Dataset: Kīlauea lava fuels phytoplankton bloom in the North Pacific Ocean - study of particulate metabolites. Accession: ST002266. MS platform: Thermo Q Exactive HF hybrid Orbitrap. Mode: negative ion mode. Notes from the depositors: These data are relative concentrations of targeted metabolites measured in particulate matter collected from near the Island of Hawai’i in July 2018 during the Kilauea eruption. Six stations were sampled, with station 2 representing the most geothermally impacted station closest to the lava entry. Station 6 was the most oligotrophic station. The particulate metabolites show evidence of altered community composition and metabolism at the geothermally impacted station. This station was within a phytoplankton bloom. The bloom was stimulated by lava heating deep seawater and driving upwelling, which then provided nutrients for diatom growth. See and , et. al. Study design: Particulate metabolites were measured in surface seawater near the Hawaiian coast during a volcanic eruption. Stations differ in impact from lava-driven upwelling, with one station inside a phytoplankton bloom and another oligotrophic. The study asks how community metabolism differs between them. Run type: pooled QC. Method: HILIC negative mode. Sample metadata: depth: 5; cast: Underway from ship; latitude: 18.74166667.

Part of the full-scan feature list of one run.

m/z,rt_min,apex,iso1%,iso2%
214.080,17.12,2.6e5,-,-
174.941,17.12,1.6e5,-,-
291.869,17.12,8.0e4,-,-
212.872,17.12,6.0e4,-,-
284.268,17.14,5.7e4,-,-
133.017,17.15,6.4e4,-,-
143.915,17.17,1.7e5,-,-
160.979,17.17,8.4e4,-,-
234.947,17.17,8.0e4,-,-
95.979,17.19,1.2e5,-,-
61.027,17.20,2.2e5,-,-
61.004,17.20,1.9e5,-,-
216.854,17.20,1.4e5,-,-
250.894,17.20,8.0e4,-,-
100.925,17.20,7.3e4,-,-
196.903,17.22,5.9e4,-,-
134.894,17.23,2.6e5,-,-
118.926,17.23,2.3e5,-,-
165.019,17.23,1.4e5,-,-
210.908,17.23,7.8e4,-,-
195.906,17.25,2.9e5,-,-
272.884,17.25,1.0e5,-,-
136.891,17.25,7.0e4,-,-
114.933,17.27,3.5e5,-,-
209.009,17.27,3.0e5,-,-
316.891,17.27,1.2e5,-,-
279.890,17.28,9.1e4,-,-
129.055,17.28,7.1e4,-,-
187.930,17.30,1.4e5,-,-
98.024,17.30,9.7e4,-,-
109.941,17.31,1.5e5,-,-
192.911,17.31,8.9e4,-,-
199.170,17.31,7.0e4,-,-
314.882,17.33,1.4e5,-,-
61.010,17.33,9.4e4,-,-
237.904,17.33,8.3e4,-,-
118.965,17.35,2.2e5,-,-
91.029,17.35,1.9e5,-,-
172.976,17.38,1.1e5,-,-
334.864,17.38,8.2e4,-,-
268.899,17.38,8.1e4,-,-
262.902,17.38,7.1e4,-,-
149.962,17.39,1.3e5,-,-
264.943,17.41,1.1e5,-,-
60.978,17.41,9.5e4,-,-
152.035,17.41,8.5e4,-,-
271.901,17.43,7.9e4,-,-
60.870,17.46,3.4e5,-,-
60.966,17.46,2.8e5,-,-
145.097,17.46,1.3e5,-,-
61.009,17.46,1.1e5,-,-
107.049,17.46,6.6e4,-,-
103.039,17.46,6.2e4,-,-
61.011,17.47,9.1e4,-,-
241.895,17.47,8.3e4,-,-
242.873,17.47,6.6e4,-,-
250.894,17.49,7.6e4,-,-
283.630,17.49,7.4e4,-,-
148.112,17.49,5.6e4,-,-
253.903,17.50,7.0e4,-,-
346.872,17.54,8.8e4,-,-
61.004,17.55,1.3e5,-,-
279.890,17.57,1.2e5,-,-
115.075,17.58,3.3e5,-,-
102.988,17.58,3.2e5,-,-
348.870,17.60,7.4e4,-,-
112.936,17.62,1.7e5,-,-
203.936,17.62,1.3e5,-,-
91.029,17.62,1.2e5,-,-
84.008,17.62,8.3e4,-,-
133.017,17.62,7.0e4,-,-
127.896,17.65,7.6e4,-,-
214.080,17.66,2.5e5,-,-
284.268,17.66,8.8e4,-,-
60.967,17.68,2.8e5,-,-
61.027,17.68,2.2e5,-,-
150.959,17.70,1.3e5,-,-
149.009,17.70,6.6e4,-,-
61.115,17.71,3.6e5,-,-
60.869,17.71,3.3e5,-,-
256.891,17.71,1.2e5,-,-
250.894,17.71,8.9e4,-,-
96.976,17.71,6.2e4,-,-
237.125,17.74,1.1e5,-,-
117.018,17.74,1.1e5,-,-
87.008,17.74,7.7e4,-,-
326.875,17.74,7.4e4,-,-
139.937,17.74,6.7e4,-,-
241.895,17.74,6.6e4,-,-
200.912,17.76,6.3e4,-,-
60.974,17.79,1.1e5,-,-
61.010,17.79,1.1e5,-,-
191.975,17.79,1.0e5,-,-
306.900,17.79,9.7e4,-,-
132.056,17.81,2.6e5,-,-
64.000,17.81,8.9e4,-,-
187.930,17.81,6.7e4,-,-
60.947,17.82,1.7e5,-,-
334.864,17.82,1.1e5,-,-
249.912,17.82,8.9e4,-,-
